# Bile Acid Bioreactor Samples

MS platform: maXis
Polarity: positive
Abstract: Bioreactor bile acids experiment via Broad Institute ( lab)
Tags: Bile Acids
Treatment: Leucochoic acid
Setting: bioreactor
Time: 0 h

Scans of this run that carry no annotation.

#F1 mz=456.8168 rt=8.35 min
strong (>30%): 283.264
medium (5-30%): 95.084 109.097 133.086 177.115 225.068 284.277 285.272

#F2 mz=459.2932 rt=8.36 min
strong (>30%): 283.262 459.293
medium (5-30%): 110.103 133.084 153.938 177.162 193.123 207.150 457.353

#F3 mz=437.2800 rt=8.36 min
strong (>30%): 283.264 437.284
medium (5-30%): 95.087 239.231 284.180 284.263 326.996 365.145
weak (<5%): 81.072 134.088

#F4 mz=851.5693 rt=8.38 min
strong (>30%): 851.569

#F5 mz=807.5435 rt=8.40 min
strong (>30%): 807.544
weak (<5%): 284.267

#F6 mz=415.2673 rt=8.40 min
strong (>30%): 174.072 283.264 284.266
medium (5-30%): 133.081 177.112 302.194 413.335

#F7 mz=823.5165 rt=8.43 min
strong (>30%): 763.521 823.518
medium (5-30%): 764.483 764.530 765.504 766.512 821.495

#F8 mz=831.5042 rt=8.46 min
strong (>30%): 283.264 763.520 764.517
medium (5-30%): 133.084 226.948 281.249 284.270 484.148 719.487 730.987 765.527 794.450 797.439

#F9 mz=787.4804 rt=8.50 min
strong (>30%): 283.264 719.491 720.490
medium (5-30%): 133.087 184.077 284.265 721.482
weak (<5%): 165.066 216.925 285.272 751.432

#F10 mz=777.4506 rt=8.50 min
strong (>30%): 719.488 720.493
medium (5-30%): 519.035 721.512
weak (<5%): 367.180 548.881 662.996

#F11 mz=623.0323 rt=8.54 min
strong (>30%): 283.263 477.987 540.007 623.034
medium (5-30%): 289.946 333.947 351.960 353.960 393.971 395.966 413.977 415.974 455.988 457.983 475.995 478.995 541.011 558.016 559.028
weak (<5%): 269.939 287.954 288.927 309.956 331.950 352.947 416.969 560.016

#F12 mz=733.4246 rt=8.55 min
strong (>30%): 675.461
medium (5-30%): 195.003 201.083 211.040 374.109 479.191 676.471

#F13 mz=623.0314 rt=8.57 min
strong (>30%): 283.263 540.005 623.033
medium (5-30%): 393.973 455.987 475.992 477.989 558.017
weak (<5%): 284.265 331.956 351.969 413.978 415.971 478.998 541.003 559.017

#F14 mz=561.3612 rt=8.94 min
strong (>30%): 311.295 561.360
medium (5-30%): 312.300 559.142 559.512
weak (<5%): 90.065 131.073 327.350 558.410

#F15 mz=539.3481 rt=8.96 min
strong (>30%): 539.348
medium (5-30%): 311.292 312.299
weak (<5%): 112.118 133.084 177.114 188.111 189.026 208.879 281.048 313.302

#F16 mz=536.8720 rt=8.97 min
strong (>30%): 311.291
medium (5-30%): 96.088 163.080 212.082 261.141 281.294 285.285 312.291 393.231 439.360 496.396 535.311
weak (<5%): 381.292

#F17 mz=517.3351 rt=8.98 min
strong (>30%): 311.294 517.333
medium (5-30%): 133.086 177.110 312.301 381.290
weak (<5%): 89.064 162.912 164.104 252.879 290.898 375.194

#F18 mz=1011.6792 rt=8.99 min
strong (>30%): 1011.679
medium (5-30%): 135.002 177.112 254.817 311.301 591.739

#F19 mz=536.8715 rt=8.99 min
strong (>30%): 311.296
medium (5-30%): 109.100 164.117 265.138 312.296 371.096 429.112 440.939

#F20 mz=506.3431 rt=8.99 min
strong (>30%): 311.294 312.296
medium (5-30%): 97.099 134.095 149.135 313.300 377.216 423.807
weak (<5%): 311.998

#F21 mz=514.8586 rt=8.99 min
strong (>30%): 311.295
medium (5-30%): 123.113 164.121 312.294 313.305 333.188 465.310
weak (<5%): 89.059 133.092 381.289 487.409 512.503

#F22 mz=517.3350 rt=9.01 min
strong (>30%): 517.334
medium (5-30%): 311.295
weak (<5%): 133.089 213.075 312.298 313.302 381.302

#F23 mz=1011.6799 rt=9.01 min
strong (>30%): 1011.681
weak (<5%): 133.060 192.988 311.297 318.032 793.527 998.391 1007.743

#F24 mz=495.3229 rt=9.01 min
strong (>30%): 311.295
medium (5-30%): 133.089 134.089 312.306 495.323
weak (<5%): 226.989 234.110 249.250 312.855 487.874 493.224

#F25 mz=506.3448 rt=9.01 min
strong (>30%): 311.295
medium (5-30%): 95.087 312.301 377.214
weak (<5%): 81.071 89.056 97.065 109.102 178.112 195.126 239.151 313.302 331.162 333.183 381.296 421.244 465.271

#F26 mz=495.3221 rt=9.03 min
strong (>30%): 495.322
medium (5-30%): 311.295
weak (<5%): 124.082 133.085 135.117 158.964 168.003 177.118 244.847 266.187 273.997 312.297 313.305 377.223 476.214

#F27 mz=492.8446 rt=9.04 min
strong (>30%): 311.297
medium (5-30%): 95.085 133.035 133.084 177.117 249.256 252.874 267.264 312.298 377.210 434.252 448.314
weak (<5%): 297.275

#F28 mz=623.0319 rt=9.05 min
strong (>30%): 477.988 540.006 558.017 623.033
medium (5-30%): 245.939 289.943 331.954 351.961 353.957 373.966 393.970 395.963 413.977 415.973 455.988 457.984 475.992 541.012 602.021
weak (<5%): 125.990 269.933 274.934 287.947 291.936 311.945 333.954 414.965 476.996 478.991 559.013

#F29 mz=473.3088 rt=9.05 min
strong (>30%): 311.295 473.313
medium (5-30%): 89.058 100.024 133.086 312.299
weak (<5%): 109.104 313.303

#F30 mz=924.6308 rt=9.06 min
strong (>30%): 924.633
weak (<5%): 187.005 311.290 324.955 464.772 922.010
